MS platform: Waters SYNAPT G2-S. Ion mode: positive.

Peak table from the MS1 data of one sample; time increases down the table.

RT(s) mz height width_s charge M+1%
388 201.957 2.1e3 17 - -
388 175.112 2.0e3 33 - -
388 339.178 1.9e3 49 - -
388 411.234 1.9e3 53 - -
388 427.192 1.9e3 29 - -
388 509.235 1.8e3 46 - -
388 154.967 1.7e3 29 - -
388 363.179 1.7e3 46 - -
388 391.209 1.6e3 54 - -
388 275.200 1.5e3 45 - -
388 183.117 1.4e3 86 - -
388 397.183 1.4e3 37 - -
388 307.152 1.2e3 37 - -
388 307.189 1.0e3 53 - -
388 141.019 9.7e2 49 - -
388 447.162 9.6e2 29 - -
388 169.102 7.4e2 41 - -
393 109.102 2.7e3 49 - -
393 275.163 2.2e3 42 - -
393 409.219 2.1e3 66 - -
393 314.176 2.1e3 17 - -
393 551.244 1.9e3 22 - -
393 337.161 1.3e3 61 - -
397 549.267 2.8e3 41 - -
397 263.163 2.7e3 45 - -
397 371.257 2.2e3 37 - -
397 249.110 2.1e3 41 - -
397 261.147 2.1e3 49 - -
397 440.196 1.9e3 32 - -
397 231.138 1.6e3 41 - -
397 319.151 1.4e3 46 - -
397 243.138 1.1e3 25 - -
397 367.208 1.1e3 41 - -
397 333.205 9.9e2 53 - -
397 315.194 7.5e2 44 - -
397 215.143 7.4e2 58 - -
401 301.216 2.7e3 41 - -
401 498.174 1.7e3 37 - -
401 407.203 1.7e3 25 - -
401 151.076 1.7e3 20 - -
401 429.211 1.6e3 16 - -
401 595.349 8.9e2 24 - -
405 353.247 2.3e3 49 - -
405 301.141 2.0e3 36 - -
405 309.167 1.9e3 75 - -
405 342.173 1.8e3 24 - -
405 193.122 1.8e3 75 - -
405 373.198 1.5e3 20 - -
405 261.184 1.3e3 45 - -
405 165.128 1.2e3 29 - -
405 539.281 1.1e3 41 - -
405 513.261 9.3e2 57 - -
405 289.179 9.3e2 73 - -
409 118.066 1.9e3 63 - -
409 175.149 1.9e3 63 - -
409 289.216 1.1e3 25 - -
409 517.241 8.0e2 44 - -
413 651.370 2.7e3 24 1 47
413 149.133 2.6e3 70 - -
413 207.175 2.3e3 24 - -
413 365.194 2.0e3 53 - -
413 347.183 1.6e3 53 - -
413 519.220 1.5e3 20 - -
413 375.214 1.3e3 50 - -
413 405.261 1.3e3 17 - -
413 301.075 8.5e2 40 - -
413 287.161 8.2e2 36 - -
413 525.266 5.7e2 25 - -
417 291.157 2.1e3 70 - -
417 541.298 1.5e3 24 - -
417 143.085 1.2e3 29 - -
417 335.220 7.4e2 32 - -
417 507.222 6.2e2 41 - -
422 479.225 2.1e3 22 - -
422 563.280 2.0e3 46 - -
422 379.210 1.8e3 29 - -
422 523.250 1.7e3 44 - -
422 189.128 1.3e3 94 - -
422 337.198 1.2e3 25 - -
422 361.198 9.0e2 28 - -
422 457.242 6.4e2 25 - -
422 471.222 5.7e2 17 - -
425 283.172 2.8e3 13 - -
425 377.229 2.2e3 44 - -
425 163.149 2.1e3 17 - -
425 523.286 1.2e3 25 - -
425 166.085 9.7e2 40 - -
425 308.207 8.5e2 25 - -
425 319.226 8.0e2 15 - -
430 467.225 1.1e3 41 - -
430 201.955 5.9e2 20 - -
430 135.081 5.7e2 20 - -
430 217.196 5.0e2 33 - -
434 141.070 2.7e3 28 - -
434 227.179 2.4e3 28 - -
434 115.055 2.3e3 17 - -
434 165.070 2.2e3 17 - -
434 185.133 1.9e3 20 - -
434 157.102 1.7e3 15 - -
434 259.169 1.4e3 45 - -
434 471.258 1.2e3 36 - -
434 243.175 7.1e2 28 - -
434 285.184 4.6e2 41 - -
437 383.168 1.9e3 15 - -
442 203.179 2.8e3 17 - -
442 271.188 2.4e3 13 - -
442 288.290 2.4e3 17 - -
442 217.031 2.1e3 24 - -
442 495.255 6.3e2 13 - -
442 126.972 4.3e2 28 - -
442 144.993 3.9e2 36 - -
445 359.183 1.6e3 13 - -
445 519.256 1.5e3 32 - -
445 319.189 1.1e3 16 - -
445 356.280 8.4e2 16 - -
445 125.987 7.2e2 48 - -
445 464.281 6.4e2 33 - -
445 303.156 4.6e2 28 - -
445 315.175 4.4e2 20 - -
445 497.277 4.0e2 23 - -
445 339.157 3.9e2 32 - -
445 321.240 3.2e2 51 - -
445 268.910 3.2e2 33 - -
450 559.249 2.7e3 16 - -
450 141.984 1.7e3 149 - -
450 149.023 7.6e2 21 - -
450 301.143 7.2e2 20 - -
450 357.204 3.4e2 23 - -
454 493.276 1.7e3 16 - -
454 449.251 1.2e3 28 - -
454 505.275 5.7e2 43 - -
454 181.072 2.9e2 48 - -
458 277.178 5.1e2 36 - -
458 101.965 2.8e2 107 - -
458 280.097 2.7e2 51 - -
462 350.254 2.0e3 25 1 36
462 317.135 1.1e3 12 - -
462 286.309 1.0e3 15 - -
462 184.886 5.9e2 40 - -
462 307.153 1.9e2 33 - -
465 367.208 1.9e3 20 - -
470 115.965 1.9e3 162 - -
470 421.219 8.2e2 24 1 30
470 112.968 4.5e2 35 - -
470 429.319 3.6e2 24 - -
473 251.164 3.9e2 20 - -
473 207.111 3.5e2 56 - -
473 217.122 1.8e2 20 - -
478 329.230 7.2e2 24 - -
478 149.059 6.7e2 28 - -
478 141.959 1.9e2 36 - -
482 253.141 2.0e3 24 - -
482 345.204 1.5e3 20 - -
482 293.208 7.5e2 24 - -
482 245.153 6.8e2 20 - -
482 575.284 6.0e2 28 - -
482 185.116 4.8e2 49 - -
482 153.067 2.7e2 41 - -
486 337.105 2.2e3 20 1 13
486 351.213 7.4e2 15 - -
486 259.168 6.6e2 15 - -
486 619.308 3.1e2 28 - -
486 405.172 2.7e2 39 - -
486 229.068 2.5e2 36 - -
486 279.233 2.2e2 20 - -
486 221.161 1.8e2 20 - -
490 375.214 2.7e3 16 - -
490 117.960 9.3e2 140 - -
490 116.973 3.3e2 20 - -
490 275.160 3.2e2 44 - -
493 327.194 4.5e2 44 - -
493 143.982 3.7e2 72 - -
493 191.181 3.4e2 48 - -
493 174.130 3.3e2 41 - -
493 227.202 2.9e2 23 - -
493 140.961 1.6e2 56 - -
498 402.358 1.2e3 13 - -
498 436.345 1.2e3 20 - -
498 286.310 1.1e3 16 - -
498 165.991 6.1e2 79 - -
498 317.207 3.1e2 31 - -
498 134.069 2.5e2 41 - -
498 347.220 1.7e2 28 - -
501 329.209 1.1e3 16 - -
501 100.511 7.8e2 49 - -
501 321.204 7.4e2 21 - -
501 429.240 5.6e2 21 - -
501 299.219 4.7e2 16 - -
501 315.194 4.5e2 21 - -
501 165.114 2.0e2 23 - -
506 100.958 2.3e3 137 - -
506 289.154 2.2e3 13 - -
506 126.961 9.0e2 64 - -
506 335.128 4.0e2 31 - -
506 311.124 3.5e2 39 - -
506 133.975 2.7e2 92 - -
506 386.183 2.4e2 16 - -
506 178.124 2.2e2 31 - -
506 250.177 1.7e2 23 - -
506 133.931 1.6e2 24 - -
509 236.169 1.0e3 16 - -
509 263.198 7.7e2 20 - -
509 161.096 4.9e2 23 - -
509 176.120 3.0e2 33 - -
509 295.223 1.8e2 39 - -
509 287.099 1.8e2 39 - -
509 217.887 1.4e2 24 - -
514 133.064 1.3e3 119 - -
514 625.360 4.5e2 28 - -
514 125.091 2.3e2 36 - -
514 109.077 2.3e2 28 - -
514 172.154 2.1e2 39 - -
517 381.109 2.8e3 16 1 30
517 385.178 9.7e2 41 - -
517 230.145 5.3e2 20 - -
517 179.063 4.0e2 77 - -
517 105.034 3.6e2 48 - -
517 401.152 2.8e2 36 - -
517 351.252 2.0e2 33 - -
517 101.012 1.9e2 39 - -
517 104.955 1.8e2 36 - -
521 395.240 1.8e3 15 - -
521 503.355 1.4e3 16 - -
521 473.307 7.4e2 20 - -
521 517.334 4.7e2 15 - -
526 124.965 1.5e3 112 - -
526 537.306 1.5e3 20 - -
526 279.193 1.1e3 20 - -
526 102.955 5.0e2 89 - -
526 174.090 4.1e2 100 - -
526 142.986 3.0e2 31 - -
526 140.997 2.8e2 33 - -
529 149.024 2.8e3 16 - -
529 277.213 1.2e3 16 - -
529 319.225 5.3e2 31 - -
529 351.156 3.5e2 23 - -
529 350.254 2.9e2 61 - -
529 221.115 2.6e2 33 - -
529 337.229 2.5e2 40 - -
529 138.981 2.4e2 49 - -
534 349.235 6.0e2 48 - -
534 167.987 3.2e2 72 - -
534 397.325 2.7e2 23 - -
534 215.889 2.6e2 59 - -
542 228.233 2.8e3 15 - -
542 291.230 1.2e3 25 - -
542 321.240 1.2e3 28 - -
542 343.224 7.2e2 23 - -
542 156.042 6.7e2 158 - -
542 265.251 3.5e2 20 - -
546 313.214 1.6e3 28 - -
546 347.200 1.3e3 12 - -
546 261.129 2.7e2 28 - -
549 550.430 2.4e3 28 - -
549 383.183 4.1e2 32 - -
554 313.236 8.5e2 32 - -
554 307.224 7.5e2 41 - -
554 531.390 4.1e2 20 - -
554 311.127 3.9e2 60 - -
557 561.396 1.6e3 20 - -
557 677.480 1.3e3 12 - -
557 395.239 1.2e3 25 - -
557 242.249 1.2e3 21 - -
557 305.245 1.2e3 21 - -
557 399.273 9.8e2 24 - -
557 345.238 5.5e2 57 - -
557 453.285 5.3e2 17 - -
557 138.056 4.8e2 94 - -
562 357.241 1.9e3 17 - -
562 473.342 1.5e3 13 - -
562 581.331 1.2e3 20 - -
562 329.209 6.0e2 17 - -
562 413.288 4.7e2 48 - -
562 363.253 4.6e2 25 - -
562 220.114 4.3e2 40 - -
562 104.071 4.1e2 118 - -
562 177.114 4.0e2 32 - -
562 663.456 3.6e2 35 - -
562 580.424 3.3e2 20 - -
562 262.113 3.1e2 40 - -
562 144.081 3.0e2 36 - -
566 141.984 1.1e3 24 - -
566 622.470 9.2e2 24 1 35
566 317.207 6.0e2 40 - -
566 145.106 5.5e2 53 - -
566 333.277 5.0e2 32 - -
566 143.960 4.9e2 53 - -
566 355.247 4.7e2 24 - -
566 242.848 4.7e2 69 - -
566 152.023 4.7e2 122 - -
566 391.282 4.4e2 20 - -
566 258.821 3.9e2 49 - -
566 577.244 2.9e2 20 - -
566 365.107 2.9e2 17 - -
570 373.233 2.1e3 12 - -
570 736.528 8.9e2 25 - -
570 236.168 8.2e2 157 - -
570 575.412 7.6e2 32 - -
570 319.261 7.3e2 20 - -
570 351.251 7.0e2 15 - -
570 329.230 5.2e2 118 - -
570 307.188 4.7e2 157 - -
570 457.273 4.5e2 28 - -
570 445.167 4.2e2 122 - -
570 336.840 3.3e2 37 - -
574 184.889 2.5e3 98 - -
574 427.302 1.9e3 32 - -
574 663.469 1.2e3 20 - -
574 471.328 1.1e3 32 - -
574 339.250 1.0e3 25 - -
574 664.517 8.1e2 28 1 43
574 207.111 5.7e2 130 - -
574 151.097 4.7e2 57 - -
574 595.346 4.6e2 28 - -
574 473.325 4.3e2 29 - -
574 621.272 4.1e2 57 - -
574 233.082 3.8e2 37 - -
574 317.137 3.8e2 52 - -
574 236.998 3.1e2 15 - -
574 221.161 2.9e2 45 - -
574 127.087 2.2e2 28 - -
577 633.456 1.7e3 29 - -
577 353.209 1.2e3 20 - -
577 467.302 9.5e2 20 - -
577 377.324 6.8e2 20 - -
577 503.334 6.1e2 29 - -
577 547.361 5.8e2 37 - -
577 136.049 4.6e2 77 - -
577 333.334 4.1e2 129 - -
577 339.158 3.7e2 146 - -
577 178.134 3.0e2 44 - -
577 361.245 2.6e2 48 - -
582 114.067 1.1e3 126 - -
582 609.357 7.9e2 24 - -
582 402.357 7.9e2 102 - -
582 274.169 5.2e2 49 - -
582 677.468 4.9e2 25 - -
582 846.699 4.8e2 17 - -
582 335.254 4.6e2 20 - -
582 148.113 4.4e2 117 - -
582 430.242 4.2e2 52 - -
582 133.077 4.1e2 69 - -
582 160.097 4.0e2 80 - -
582 338.109 3.8e2 125 - -
582 185.889 3.6e2 62 - -
582 262.181 3.1e2 49 - -
582 404.824 2.6e2 40 - -
586 457.349 2.3e3 28 - -
586 282.221 2.3e3 40 - -
586 250.178 1.7e3 21 - -
586 691.496 1.7e3 17 - -
586 270.278 1.7e3 17 - -
586 200.863 1.7e3 94 - -
586 282.279 1.3e3 20 - -
586 213.146 1.1e3 133 - -
586 481.311 9.5e2 24 - -
586 399.247 6.3e2 44 - -
586 336.837 5.6e2 89 - -
586 226.159 5.4e2 158 - -
586 462.859 5.3e2 33 - -
586 227.125 4.4e2 53 - -
586 305.157 4.3e2 80 - -
586 134.071 3.9e2 225 - -
586 287.148 3.9e2 24 - -
586 401.152 3.7e2 25 - -
586 388.851 3.6e2 60 - -
586 489.194 3.6e2 65 - -
586 815.707 3.5e2 33 - -
586 181.072 3.4e2 70 - -
586 164.144 2.7e2 32 - -
591 413.323 1.6e3 28 1 31
591 721.506 1.4e3 37 - -
591 341.245 1.4e3 13 - -
591 385.270 8.3e2 17 - -
591 258.279 7.9e2 94 - -
591 268.850 7.4e2 109 - -
591 216.836 7.1e2 40 - -
591 495.329 5.9e2 20 - -
591 761.578 5.8e2 36 - -
591 165.102 5.1e2 52 - -
591 383.278 4.6e2 33 - -
591 561.387 3.5e2 20 - -
591 153.066 3.2e2 28 - -
591 180.113 3.0e2 45 - -
591 524.824 2.7e2 40 - -
594 437.293 1.0e3 28 - -
594 647.469 1.0e3 25 - -
594 182.058 8.7e2 118 - -
594 252.876 8.4e2 113 - -
594 749.540 8.1e2 57 - -
594 610.182 7.6e2 40 - -
594 474.815 5.4e2 32 - -
594 786.822 5.2e2 105 - -
594 284.817 5.2e2 53 - -
594 126.067 3.6e2 52 - -
594 442.300 3.3e2 40 - -
599 166.084 1.7e3 122 - -
599 301.162 1.1e3 237 - -
599 691.488 7.6e2 32 - -
599 471.367 6.2e2 37 - -
